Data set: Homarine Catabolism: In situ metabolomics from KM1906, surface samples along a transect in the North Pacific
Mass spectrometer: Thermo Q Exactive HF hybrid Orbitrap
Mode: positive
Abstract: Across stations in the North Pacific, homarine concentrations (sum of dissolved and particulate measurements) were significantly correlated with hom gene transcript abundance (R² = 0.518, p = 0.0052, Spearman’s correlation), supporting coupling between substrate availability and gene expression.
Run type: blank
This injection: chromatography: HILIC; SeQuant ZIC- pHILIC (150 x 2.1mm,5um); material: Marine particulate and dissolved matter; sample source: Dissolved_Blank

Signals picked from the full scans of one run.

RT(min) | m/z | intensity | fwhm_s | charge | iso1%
7.41 | 70.066 | 4.3e5 | 113 | - | -
7.41 | 197.067 | 2.6e5 | 24 | - | -
7.41 | 100.113 | 1.5e5 | 85 | - | -
7.42 | 130.050 | 1.1e5 | 18 | - | -
7.44 | 116.035 | 1.0e5 | 21 | - | -
7.45 | 176.139 | 1.4e5 | 18 | - | -
7.48 | 171.113 | 9.5e5 | 239 | 1 | 11
7.48 | 123.097 | 1.5e5 | 21 | - | -
7.50 | 190.050 | 1.5e5 | 20 | - | -
7.51 | 118.086 | 5.1e7 | 22 | 1 | 5
7.51 | 124.100 | 6.0e6 | 21 | - | -
7.51 | 111.092 | 5.8e5 | 14 | - | -
7.53 | 84.064 | 1.4e5 | 296 | - | -
7.54 | 128.954 | 2.9e5 | 78 | - | -
7.54 | 119.083 | 1.9e5 | 21 | - | -
7.54 | 128.071 | 1.0e5 | 22 | - | -
7.54 | 146.081 | 1.0e5 | 25 | - | -
7.61 | 102.092 | 9.1e4 | 648 | - | -
7.67 | 92.037 | 6.1e5 | 220 | - | -
7.73 | 111.092 | 4.7e5 | 113 | - | -
7.74 | 140.034 | 2.8e5 | 22 | - | -
7.76 | 86.061 | 2.4e5 | 92 | - | -
7.78 | 141.113 | 1.1e5 | 96 | - | -
7.82 | 208.116 | 2.0e5 | 21 | - | -
7.86 | 115.123 | 2.8e5 | 14 | - | -
7.87 | 191.089 | 1.9e5 | 20 | - | -
7.90 | 115.046 | 1.8e5 | 22 | - | -
7.95 | 167.154 | 1.4e5 | 154 | - | -
7.96 | 75.100 | 1.9e5 | 19 | - | -
7.98 | 112.062 | 1.4e5 | 16 | - | -
8.03 | 163.050 | 1.4e5 | 19 | 1 | 13
8.04 | 100.076 | 1.8e5 | 47 | - | -
8.06 | 96.081 | 2.6e5 | 6 | - | -
8.06 | 190.050 | 2.1e5 | 21 | - | -
8.12 | 126.895 | 1.7e5 | 20 | - | -
8.18 | 124.897 | 1.7e5 | 21 | - | -
8.20 | 131.118 | 1.4e5 | 8 | - | -
8.29 | 131.118 | 1.3e5 | 145 | - | -
8.29 | 130.086 | 1.1e5 | 23 | - | -
8.32 | 75.056 | 1.6e5 | 89 | - | -
8.40 | 96.081 | 2.4e5 | 76 | - | -
8.41 | 70.066 | 2.3e5 | 39 | - | -
8.41 | 125.071 | 1.7e5 | 103 | - | -
8.43 | 122.081 | 2.6e6 | 18 | 1 | 4
8.45 | 190.107 | 5.6e5 | 177 | - | -
8.46 | 212.095 | 3.5e6 | 282 | 1 | 8
8.48 | 155.054 | 4.6e5 | 20 | 1 | 5
8.48 | 148.097 | 2.1e5 | 19 | 1 | 8
8.48 | 177.036 | 1.1e5 | 18 | - | -
8.49 | 140.034 | 1.7e5 | 20 | 1 | 9
8.55 | 132.102 | 2.0e5 | 29 | - | -
8.57 | 126.137 | 9.4e4 | 19 | - | -
8.60 | 120.066 | 4.4e5 | 19 | 1 | 5
8.63 | 194.085 | 2.9e5 | 236 | - | -
8.66 | 89.108 | 1.5e5 | 20 | - | -
8.68 | 75.056 | 1.5e5 | 8 | - | -
8.77 | 234.077 | 7.4e5 | 247 | - | -
8.77 | 128.954 | 3.5e5 | 49 | - | -
8.82 | 112.062 | 1.2e5 | 13 | - | -
8.83 | 106.087 | 1.9e5 | 44 | - | -
8.90 | 132.102 | 1.8e5 | 62 | - | -
8.91 | 224.128 | 2.1e6 | 18 | 1 | 12
8.91 | 105.074 | 1.6e5 | 204 | - | -
8.91 | 95.024 | 1.4e5 | 183 | - | -
8.93 | 75.100 | 2.0e5 | 79 | - | -
8.93 | 89.108 | 1.5e5 | 94 | - | -
8.95 | 115.123 | 2.6e5 | 109 | - | -
8.95 | 60.064 | 1.5e5 | 139 | - | -
8.98 | 100.113 | 1.4e5 | 50 | - | -
8.99 | 70.066 | 1.9e5 | 8 | - | -
9.06 | 100.076 | 1.8e5 | 40 | - | -
9.09 | 102.128 | 1.5e5 | 158 | - | -
9.09 | 82.945 | 1.1e5 | 22 | - | -
9.12 | 80.948 | 2.8e5 | 15 | - | -
9.12 | 116.071 | 1.3e5 | 20 | - | -
9.13 | 152.071 | 9.4e4 | 18 | - | -
9.15 | 194.118 | 1.5e6 | 20 | 1 | 13
9.18 | 123.115 | 7.9e5 | 18 | 1 | 6
9.18 | 122.108 | 2.0e5 | 17 | - | -
9.18 | 265.177 | 1.0e5 | 69 | - | -
9.18 | 292.036 | 9.8e4 | 24 | - | -
9.21 | 100.112 | 1.2e5 | 24 | 1 | 11
9.43 | 161.067 | 1.1e5 | 18 | - | -
9.44 | 100.076 | 2.0e5 | 67 | - | -
9.44 | 112.062 | 1.9e5 | 15 | - | -
9.48 | 86.061 | 2.8e5 | 133 | - | -
9.55 | 148.097 | 1.1e5 | 18 | - | -
9.57 | 61.040 | 2.2e5 | 77 | - | -
9.58 | 104.071 | 3.4e6 | 260 | - | -
9.62 | 96.081 | 1.6e5 | 8 | - | -
9.62 | 116.107 | 1.3e5 | 348 | - | -
9.63 | 64.016 | 2.1e5 | 114 | - | -
9.68 | 169.072 | 1.1e5 | 17 | - | -
9.71 | 64.016 | 2.2e5 | 4 | - | -
9.76 | 119.069 | 1.6e5 | 266 | - | -
9.79 | 100.112 | 1.3e5 | 147 | - | -
9.83 | 62.982 | 1.7e5 | 40 | - | -
9.91 | 132.102 | 1.4e5 | 40 | - | -
9.99 | 275.991 | 2.0e5 | 18 | 1 | 12
10.11 | 125.071 | 1.3e5 | 78 | - | -
10.11 | 204.053 | 1.1e5 | 52 | - | -
10.18 | 139.018 | 1.9e5 | 90 | - | -
10.22 | 119.069 | 1.5e5 | 24 | - | -
10.25 | 61.040 | 2.1e5 | 27 | - | -
10.32 | 86.061 | 2.2e5 | 10 | - | -
10.40 | 86.061 | 2.2e5 | 17 | - | -
10.54 | 102.128 | 1.1e5 | 114 | - | -
10.60 | 174.011 | 3.3e5 | 18 | - | -
10.62 | 152.029 | 3.2e5 | 18 | - | -
10.63 | 130.047 | 8.4e5 | 17 | - | -
10.63 | 112.062 | 2.2e5 | 12 | - | -
10.63 | 100.076 | 2.1e5 | 20 | - | -
10.65 | 119.069 | 1.6e5 | 28 | - | -
10.68 | 60.064 | 1.6e5 | 80 | - | -
10.71 | 123.040 | 1.2e5 | 80 | - | -
10.73 | 132.102 | 1.2e5 | 139 | - | -
10.74 | 111.092 | 2.1e5 | 44 | - | -
10.76 | 86.061 | 2.0e5 | 54 | - | -
10.77 | 97.992 | 1.6e5 | 88 | - | -
10.83 | 157.074 | 1.7e5 | 23 | - | -
10.87 | 309.041 | 1.6e5 | 566 | - | -
10.90 | 93.074 | 3.0e5 | 18 | - | -
10.90 | 294.952 | 1.1e5 | 124 | - | -
10.91 | 60.064 | 1.8e5 | 158 | - | -
10.91 | 106.087 | 1.0e5 | 120 | - | -
10.96 | 62.982 | 2.0e5 | 86 | - | -
11.07 | 272.970 | 1.5e5 | 551 | - | -
11.10 | 64.016 | 3.2e5 | 97 | - | -
11.12 | 356.880 | 1.3e5 | 150 | - | -
11.42 | 453.015 | 3.8e5 | 18 | - | -
11.42 | 397.019 | 2.4e5 | 20 | 1 | 16
11.42 | 146.092 | 1.0e5 | 17 | - | -
11.42 | 352.059 | 9.7e4 | 15 | - | -
11.43 | 353.056 | 3.1e6 | 16 | 1 | 12
11.43 | 375.037 | 8.5e5 | 18 | 1 | 11
11.43 | 431.033 | 4.9e5 | 18 | - | -
11.43 | 474.997 | 1.3e5 | 19 | - | -
11.48 | 141.047 | 1.6e5 | 19 | - | -
11.56 | 112.062 | 2.8e5 | 7 | - | -
11.57 | 100.076 | 2.0e5 | 172 | 1 | 8
11.57 | 98.072 | 1.3e5 | 331 | - | -
11.60 | 62.061 | 8.4e5 | 496 | - | -
11.60 | 75.056 | 2.5e5 | 173 | - | -
11.62 | 75.100 | 1.8e5 | 38 | - | -
11.62 | 103.062 | 1.0e5 | 27 | - | -
11.63 | 86.061 | 1.3e5 | 151 | - | -
11.67 | 64.016 | 3.7e5 | 37 | - | -
11.68 | 119.069 | 1.8e5 | 54 | - | -
11.70 | 367.094 | 2.2e5 | 329 | 1 | 10
11.70 | 112.062 | 1.0e5 | 19 | - | -
11.81 | 278.903 | 2.2e5 | 182 | - | -
11.85 | 365.105 | 1.5e5 | 104 | - | -
11.99 | 64.016 | 3.2e5 | 21 | - | -
11.99 | 62.982 | 2.3e5 | 44 | - | -
12.04 | 97.992 | 2.0e5 | 78 | - | -
12.07 | 62.982 | 2.3e5 | 5 | - | -
12.09 | 119.069 | 1.6e5 | 26 | - | -
12.12 | 218.936 | 1.2e5 | 175 | - | -
12.13 | 128.954 | 8.7e5 | 55 | - | -
12.13 | 95.050 | 1.3e5 | 187 | - | -
12.27 | 75.056 | 2.6e5 | 36 | - | -
12.29 | 100.112 | 1.6e5 | 133 | - | -
12.29 | 95.050 | 1.3e5 | 10 | - | -
12.34 | 64.016 | 2.6e5 | 6 | - | -
12.37 | 211.042 | 5.1e5 | 18 | - | -
12.38 | 98.072 | 1.2e5 | 25 | - | -
12.40 | 75.100 | 1.7e5 | 81 | - | -
12.43 | 189.005 | 1.9e5 | 17 | - | -
12.45 | 376.142 | 6.4e5 | 15 | - | -
12.45 | 167.023 | 3.2e5 | 15 | 1 | 6
12.45 | 371.187 | 2.6e5 | 15 | - | -
12.45 | 521.180 | 1.7e5 | 12 | - | -
12.45 | 393.120 | 1.3e5 | 16 | - | -
12.45 | 189.060 | 1.2e5 | 18 | - | -
12.45 | 96.081 | 1.1e5 | 207 | - | -
12.46 | 377.146 | 4.6e6 | 15 | 1 | 1
12.46 | 372.190 | 1.9e6 | 15 | - | -
12.46 | 399.128 | 1.8e5 | 21 | - | -
12.46 | 731.302 | 1.7e5 | 11 | - | -
12.46 | 461.128 | 1.3e5 | 21 | - | -
12.52 | 64.016 | 2.9e5 | 23 | - | -
12.55 | 549.169 | 1.1e5 | 13 | - | -
12.55 | 571.151 | 1.0e5 | 13 | - | -
12.57 | 173.031 | 4.3e5 | 16 | 1 | 5
12.57 | 127.025 | 1.3e5 | 15 | - | -
12.59 | 216.994 | 2.6e5 | 15 | - | -
12.59 | 195.013 | 1.3e5 | 15 | - | -
12.73 | 278.903 | 1.8e5 | 66 | - | -
12.80 | 97.992 | 2.1e5 | 18 | - | -
12.80 | 98.072 | 1.2e5 | 32 | - | -
12.84 | 218.936 | 1.2e5 | 70 | - | -
12.87 | 62.982 | 3.0e5 | 102 | - | -
13.04 | 64.016 | 3.0e5 | 14 | - | -
13.07 | 128.954 | 1.1e6 | 90 | - | -
13.07 | 98.072 | 1.3e5 | 10 | - | -
13.07 | 84.064 | 9.5e4 | 83 | - | -
13.09 | 112.062 | 1.2e5 | 19 | - | -
13.23 | 64.016 | 2.3e5 | 14 | - | -
13.26 | 95.050 | 1.6e5 | 72 | - | -
13.34 | 124.087 | 3.0e5 | 44 | - | -
13.36 | 111.092 | 1.9e5 | 128 | - | -
13.36 | 396.916 | 1.7e5 | 93 | - | -
13.37 | 132.102 | 9.6e4 | 531 | - | -
13.43 | 60.065 | 1.4e5 | 6 | - | -
13.45 | 111.092 | 1.7e5 | 7 | - | -
13.47 | 64.016 | 2.4e5 | 11 | - | -
13.51 | 400.887 | 2.5e5 | 90 | - | -
13.59 | 111.092 | 2.0e5 | 6 | - | -
13.72 | 95.050 | 1.6e5 | 13 | - | -
13.75 | 391.961 | 1.1e5 | 97 | - | -
13.81 | 287.991 | 2.3e5 | 19 | 1 | 10
13.81 | 72.081 | 2.2e5 | 109 | - | -
13.81 | 100.076 | 2.0e5 | 16 | 1 | 8
13.81 | 112.062 | 1.1e5 | 17 | - | -
13.84 | 246.965 | 3.5e5 | 18 | 1 | 8
13.86 | 95.050 | 1.7e5 | 8 | - | -
13.91 | 124.087 | 2.7e5 | 21 | - | -
13.91 | 111.092 | 1.9e5 | 41 | - | -
13.91 | 98.072 | 1.5e5 | 63 | - | -
13.98 | 474.894 | 9.9e4 | 95 | - | -
14.05 | 95.050 | 1.7e5 | 12 | - | -
14.12 | 95.050 | 1.5e5 | 6 | - | -
14.14 | 134.967 | 1.1e5 | 13 | - | -
14.19 | 125.071 | 1.0e5 | 109 | - | -
14.34 | 98.072 | 1.3e5 | 12 | - | -
14.39 | 268.014 | 2.5e5 | 958 | - | -
14.39 | 133.028 | 2.5e5 | 13 | - | -
14.39 | 137.983 | 2.4e5 | 18 | - | -
14.39 | 252.977 | 1.9e5 | 15 | - | -
14.39 | 220.916 | 1.2e5 | 26 | - | -
14.41 | 98.072 | 1.3e5 | 4 | - | -
14.41 | 248.022 | 1.2e5 | 13 | - | -
14.42 | 72.081 | 1.5e5 | 10 | - | -
14.44 | 257.932 | 1.7e5 | 19 | - | -
14.45 | 124.087 | 2.8e5 | 61 | - | -
14.45 | 100.076 | 1.8e5 | 54 | 1 | 10
14.47 | 111.092 | 1.8e5 | 32 | - | -
14.48 | 262.888 | 3.6e5 | 24 | - | -
14.50 | 142.939 | 5.7e5 | 29 | - | -
14.50 | 183.965 | 1.4e5 | 27 | - | -
14.53 | 164.921 | 3.6e5 | 12 | - | -
14.84 | 84.064 | 9.8e4 | 261 | - | -
14.94 | 64.016 | 2.0e5 | 120 | - | -
14.95 | 100.076 | 1.8e5 | 24 | - | -
15.24 | 400.887 | 2.3e5 | 186 | - | -
15.27 | 72.081 | 2.5e5 | 254 | - | -
15.28 | 112.062 | 1.4e5 | 19 | - | -
15.32 | 98.072 | 1.6e5 | 60 | - | -
15.35 | 111.092 | 1.7e5 | 50 | - | -
15.38 | 95.050 | 2.3e5 | 117 | - | -
15.38 | 100.076 | 2.1e5 | 19 | - | -
15.38 | 391.961 | 1.4e5 | 186 | - | -
15.38 | 86.061 | 1.1e5 | 352 | - | -
15.41 | 124.087 | 2.4e5 | 39 | - | -
15.46 | 98.072 | 1.5e5 | 7 | - | -
15.50 | 123.040 | 1.4e5 | 106 | - | -
15.55 | 474.894 | 1.0e5 | 185 | - | -
15.70 | 100.076 | 1.7e5 | 16 | - | -
15.75 | 396.916 | 1.9e5 | 186 | - | -
15.91 | 100.076 | 1.7e5 | 8 | - | -
15.91 | 96.081 | 9.4e4 | 415 | - | -
15.97 | 124.087 | 2.6e5 | 7 | - | -
16.12 | 123.040 | 1.4e5 | 12 | - | -
16.13 | 124.087 | 2.5e5 | 12 | - | -
16.13 | 111.092 | 1.7e5 | 70 | - | -
16.15 | 98.072 | 1.5e5 | 57 | - | -
16.48 | 92.037 | 2.5e5 | 74 | - | -
16.65 | 100.076 | 2.1e5 | 47 | - | -
16.65 | 112.062 | 1.4e5 | 15 | - | -
16.79 | 98.072 | 1.4e5 | 20 | - | -
16.93 | 64.016 | 1.8e5 | 28 | - | -
16.95 | 98.072 | 1.4e5 | 25 | - | -
17.28 | 100.076 | 2.1e5 | 27 | - | -
17.28 | 98.072 | 1.4e5 | 22 | - | -
17.28 | 112.062 | 1.2e5 | 18 | - | -
17.28 | 322.910 | 9.9e4 | 185 | - | -
17.34 | 123.040 | 1.6e5 | 74 | - | -
17.39 | 124.087 | 2.1e5 | 36 | - | -
17.39 | 100.112 | 9.9e4 | 64 | - | -
17.40 | 144.927 | 9.4e4 | 186 | - | -
17.47 | 128.954 | 1.1e6 | 185 | - | -
17.67 | 92.037 | 2.1e5 | 18 | - | -
17.72 | 306.852 | 2.7e5 | 22 | - | -
17.72 | 307.946 | 1.2e5 | 21 | - | -
17.76 | 514.858 | 6.9e5 | 11 | - | -
17.76 | 113.108 | 3.0e5 | 4 | - | -
17.76 | 340.865 | 1.3e5 | 21 | - | -
17.76 | 541.796 | 1.3e5 | 14 | - | -
17.78 | 335.910 | 1.4e5 | 16 | - | -
17.78 | 536.840 | 9.4e4 | 11 | - | -
17.81 | 274.959 | 7.1e5 | 13 | - | -
17.82 | 257.933 | 6.1e6 | 14 | 1 | 0
17.82 | 262.888 | 2.0e6 | 18 | - | -
17.82 | 519.814 | 5.1e5 | 13 | - | -
17.82 | 279.915 | 3.9e5 | 19 | - | -
17.82 | 524.769 | 2.5e5 | 14 | - | -
17.82 | 546.751 | 1.9e5 | 14 | - | -
17.82 | 98.072 | 1.5e5 | 21 | - | -
17.82 | 360.906 | 1.2e5 | 18 | - | -
17.82 | 497.832 | 1.1e5 | 11 | - | -
17.82 | 102.092 | 1.0e5 | 211 | - | -
17.84 | 284.870 | 8.7e5 | 21 | - | -
17.84 | 303.915 | 1.1e5 | 18 | - | -
17.84 | 362.847 | 9.4e4 | 21 | - | -
17.90 | 113.108 | 3.2e5 | 120 | - | -
17.90 | 325.897 | 2.4e5 | 21 | - | -
17.95 | 124.087 | 2.0e5 | 11 | - | -
17.98 | 98.072 | 1.3e5 | 20 | - | -
18.08 | 92.037 | 2.1e5 | 85 | - | -
18.30 | 342.854 | 2.0e5 | 12 | - | -
18.31 | 337.899 | 4.3e5 | 12 | - | -
18.31 | 364.836 | 1.5e5 | 12 | - | -
18.31 | 354.926 | 1.1e5 | 13 | - | -
18.33 | 98.072 | 1.4e5 | 26 | - | -
18.44 | 124.087 | 1.8e5 | 46 | - | -
18.53 | 272.970 | 9.2e4 | 245 | - | -
18.55 | 400.887 | 1.9e5 | 242 | - | -
18.61 | 396.916 | 1.3e5 | 238 | - | -
18.66 | 112.062 | 1.6e5 | 14 | - | -
18.67 | 100.076 | 2.1e5 | 58 | - | -
18.69 | 62.061 | 3.1e5 | 32 | - | -
18.73 | 72.081 | 1.8e5 | 58 | - | -
18.81 | 98.072 | 1.4e5 | 31 | - | -
18.86 | 64.016 | 1.8e5 | 115 | - | -
18.95 | 124.087 | 1.8e5 | 26 | - | -
19.03 | 100.076 | 1.9e5 | 6 | - | -
19.22 | 62.061 | 3.1e5 | 32 | - | -
19.28 | 100.112 | 1.0e5 | 70 | - | -
19.39 | 278.903 | 1.2e5 | 241 | - | -
19.44 | 100.076 | 2.0e5 | 35 | - | -
19.44 | 98.072 | 1.2e5 | 16 | - | -
19.50 | 98.072 | 1.3e5 | 7 | - | -
19.51 | 92.037 | 1.6e5 | 7 | - | -
19.59 | 164.067 | 1.1e5 | 453 | - | -
19.61 | 62.061 | 2.8e5 | 5 | - | -
19.62 | 98.072 | 1.5e5 | 10 | - | -
19.65 | 92.037 | 1.5e5 | 16 | - | -
19.67 | 62.061 | 3.0e5 | 6 | - | -
19.75 | 72.081 | 2.2e5 | 34 | - | -
19.76 | 100.076 | 2.3e5 | 12 | - | -
19.76 | 112.062 | 1.5e5 | 17 | - | -
19.78 | 62.061 | 3.1e5 | 11 | - | -
19.79 | 123.040 | 1.7e5 | 165 | - | -
19.83 | 124.087 | 1.8e5 | 60 | - | -
19.98 | 100.076 | 1.9e5 | 15 | - | -
20.14 | 100.076 | 2.0e5 | 27 | - | -
20.34 | 62.061 | 3.3e5 | 31 | - | -
20.34 | 124.087 | 1.8e5 | 17 | - | -
20.45 | 98.072 | 1.5e5 | 45 | - | -
20.53 | 62.061 | 3.4e5 | 26 | - | -
20.59 | 124.087 | 1.7e5 | 8 | - | -
20.65 | 64.016 | 2.1e5 | 99 | - | -
20.71 | 124.087 | 1.7e5 | 7 | - | -
20.80 | 139.018 | 3.9e5 | 701 | - | -
20.99 | 97.992 | 2.9e5 | 445 | - | -
21.01 | 98.072 | 1.6e5 | 47 | - | -
21.02 | 72.081 | 2.1e5 | 62 | - | -
21.02 | 124.087 | 2.0e5 | 54 | - | -
21.02 | 112.062 | 1.8e5 | 15 | - | -
21.10 | 142.948 | 1.1e5 | 195 | - | -
21.12 | 75.056 | 4.5e5 | 572 | - | -
21.12 | 75.100 | 1.4e5 | 275 | - | -
21.13 | 62.061 | 3.0e5 | 21 | - | -
21.19 | 100.076 | 2.2e5 | 72 | - | -
21.19 | 123.040 | 1.8e5 | 88 | - | -
21.41 | 114.092 | 6.2e5 | 865 | - | -
21.52 | 64.016 | 1.7e5 | 34 | - | -
21.61 | 62.982 | 4.1e5 | 243 | - | -
21.69 | 228.069 | 6.8e5 | 538 | - | -
21.69 | 259.147 | 5.3e5 | 110 | - | -
21.69 | 113.108 | 4.1e5 | 126 | - | -
21.69 | 62.061 | 3.2e5 | 27 | - | -
21.69 | 111.092 | 2.8e5 | 5 | 1 | 6
21.69 | 119.069 | 2.7e5 | 397 | - | -
21.69 | 60.045 | 2.5e5 | 294 | - | -
21.69 | 245.095 | 2.2e5 | 381 | - | -
21.69 | 162.929 | 1.6e5 | 212 | - | -
21.69 | 210.058 | 1.5e5 | 260 | - | -
21.69 | 228.196 | 1.2e5 | 494 | - | -
21.69 | 367.094 | 9.6e4 | 4 | - | -
21.70 | 61.040 | 5.2e5 | 418 | - | -
21.70 | 202.922 | 1.8e5 | 182 | - | -
21.70 | 144.927 | 1.5e5 | 220 | - | -
21.83 | 128.954 | 1.9e6 | 238 | - | -
21.83 | 123.041 | 1.9e5 | 12 | 1 | 13
21.83 | 137.984 | 1.3e5 | 240 | - | -
21.92 | 113.108 | 2.5e5 | 6 | - | -
21.92 | 234.918 | 1.6e5 | 171 | - | -
